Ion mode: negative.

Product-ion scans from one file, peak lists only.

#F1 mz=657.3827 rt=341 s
Product m/z|relative abundance
61.9881|999

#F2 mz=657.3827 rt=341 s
Product m/z|relative abundance
61.9881|999

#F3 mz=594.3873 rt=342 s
Product m/z|relative abundance
594.3875|999

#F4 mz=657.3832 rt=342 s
Product m/z|relative abundance
61.9881|999
657.3840|335

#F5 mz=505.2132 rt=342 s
Product m/z|relative abundance
505.2166|999
435.1721|539

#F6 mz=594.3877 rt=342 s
Product m/z|relative abundance
594.3889|999
341.2198|426

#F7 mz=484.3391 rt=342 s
Product m/z|relative abundance
484.3393|999

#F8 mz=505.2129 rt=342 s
Product m/z|relative abundance
505.2171|999

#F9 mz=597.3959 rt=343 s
Product m/z|relative abundance
594.3878|999
595.3906|356

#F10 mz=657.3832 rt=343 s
Product m/z|relative abundance
61.9881|999
657.3841|275
594.3887|49

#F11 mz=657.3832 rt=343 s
Product m/z|relative abundance
61.9881|999
657.3842|358
594.3884|56

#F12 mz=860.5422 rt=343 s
Product m/z|relative abundance
860.5423|999

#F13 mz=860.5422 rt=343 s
Product m/z|relative abundance
265.1481|999
96.9602|939

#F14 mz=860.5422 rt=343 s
Product m/z|relative abundance
96.9599|999
265.1478|953

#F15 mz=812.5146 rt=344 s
Product m/z|relative abundance
812.5146|999

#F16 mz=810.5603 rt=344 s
Product m/z|relative abundance
810.5600|999

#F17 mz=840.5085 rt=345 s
Product m/z|relative abundance
722.4827|999
840.5091|881
252.2085|427
113.0358|415
270.2192|385
424.2566|380
96.0091|371
157.1348|299
822.4973|286

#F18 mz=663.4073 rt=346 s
Product m/z|relative abundance
663.4075|999

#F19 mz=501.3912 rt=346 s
Product m/z|relative abundance
501.3912|999

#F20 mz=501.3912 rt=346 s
Product m/z|relative abundance
441.3703|999
159.1141|556
501.3929|512
201.1248|158
396.3122|103

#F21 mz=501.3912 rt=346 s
Product m/z|relative abundance
441.3702|999
501.3928|570
159.1140|497
201.1247|134

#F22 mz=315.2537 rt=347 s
Product m/z|relative abundance
315.2539|999

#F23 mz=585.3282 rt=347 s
Product m/z|relative abundance
585.3282|999

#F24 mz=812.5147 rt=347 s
Product m/z|relative abundance
812.5150|999
315.2540|33
316.2573|6

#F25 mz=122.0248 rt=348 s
Product m/z|relative abundance
122.0248|999

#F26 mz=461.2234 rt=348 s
Product m/z|relative abundance
392.1532|999
305.1084|971
461.2226|738
349.0980|290
348.0908|150

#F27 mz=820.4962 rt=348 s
Product m/z|relative abundance
820.4961|999

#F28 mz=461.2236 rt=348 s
Product m/z|relative abundance
461.2237|999
392.1535|442
305.1085|258
349.0984|167

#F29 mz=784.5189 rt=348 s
Product m/z|relative abundance
784.5189|999
461.2232|144

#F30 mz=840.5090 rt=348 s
Product m/z|relative abundance
840.5092|999

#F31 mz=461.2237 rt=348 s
Product m/z|relative abundance
461.2238|999

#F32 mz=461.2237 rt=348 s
Product m/z|relative abundance
461.2236|999
392.1536|500
305.1088|283
349.0987|187
324.0911|73

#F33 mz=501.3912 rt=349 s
Product m/z|relative abundance
441.3703|999
501.3922|547
159.1141|492
201.1250|140
455.1716|132

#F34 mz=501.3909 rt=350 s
Product m/z|relative abundance
159.1140|999
441.3698|873

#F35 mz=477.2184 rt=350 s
Product m/z|relative abundance
477.2184|999

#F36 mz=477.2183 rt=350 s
Product m/z|relative abundance
477.2189|999
434.1625|30

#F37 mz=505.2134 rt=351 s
Product m/z|relative abundance
505.2134|999

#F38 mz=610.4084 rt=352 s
Product m/z|relative abundance
608.4029|999
610.4085|75

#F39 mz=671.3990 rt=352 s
Product m/z|relative abundance
61.9881|999
671.3976|373
608.4039|40

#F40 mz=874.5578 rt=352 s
Product m/z|relative abundance
96.9601|999
265.1482|946

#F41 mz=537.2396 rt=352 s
Product m/z|relative abundance
537.2397|999

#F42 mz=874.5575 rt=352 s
Product m/z|relative abundance
96.9601|999
265.1480|943

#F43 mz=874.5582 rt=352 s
Product m/z|relative abundance
265.1480|999
96.9602|105
874.5590|97

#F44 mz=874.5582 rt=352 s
Product m/z|relative abundance
265.1481|999
96.9603|125
874.5593|77

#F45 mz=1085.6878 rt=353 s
Product m/z|relative abundance
476.2789|999
279.2334|839
1085.6897|135

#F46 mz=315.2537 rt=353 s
Product m/z|relative abundance
315.2537|999

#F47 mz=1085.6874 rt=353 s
Product m/z|relative abundance
476.2782|999
279.2330|680

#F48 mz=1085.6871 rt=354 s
Product m/z|relative abundance
315.2539|999
1085.6875|638
316.2572|205

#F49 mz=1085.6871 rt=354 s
Product m/z|relative abundance
279.2332|999
476.2790|716

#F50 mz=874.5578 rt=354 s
Product m/z|relative abundance
265.1480|999
874.5593|112
96.9602|109

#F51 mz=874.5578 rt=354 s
Product m/z|relative abundance
265.1477|999
96.9601|126
874.5580|69

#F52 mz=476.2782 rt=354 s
Product m/z|relative abundance
476.2783|999

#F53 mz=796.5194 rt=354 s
Product m/z|relative abundance
796.5212|999
410.2777|132
708.5035|105
778.5099|78
270.2196|76

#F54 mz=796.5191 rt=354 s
Product m/z|relative abundance
476.2781|999
796.5193|278
477.2815|251
478.2839|41

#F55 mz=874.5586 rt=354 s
Product m/z|relative abundance
874.5587|999

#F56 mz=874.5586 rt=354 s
Product m/z|relative abundance
265.1480|999
96.9602|122
874.5594|99

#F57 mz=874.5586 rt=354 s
Product m/z|relative abundance
265.1482|999
96.9603|120
874.5596|74

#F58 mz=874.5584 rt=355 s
Product m/z|relative abundance
265.1479|999
96.9600|124
874.5592|71

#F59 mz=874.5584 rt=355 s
Product m/z|relative abundance
265.1483|999
96.9602|119
874.5598|100

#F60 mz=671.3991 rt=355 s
Product m/z|relative abundance
671.3991|999
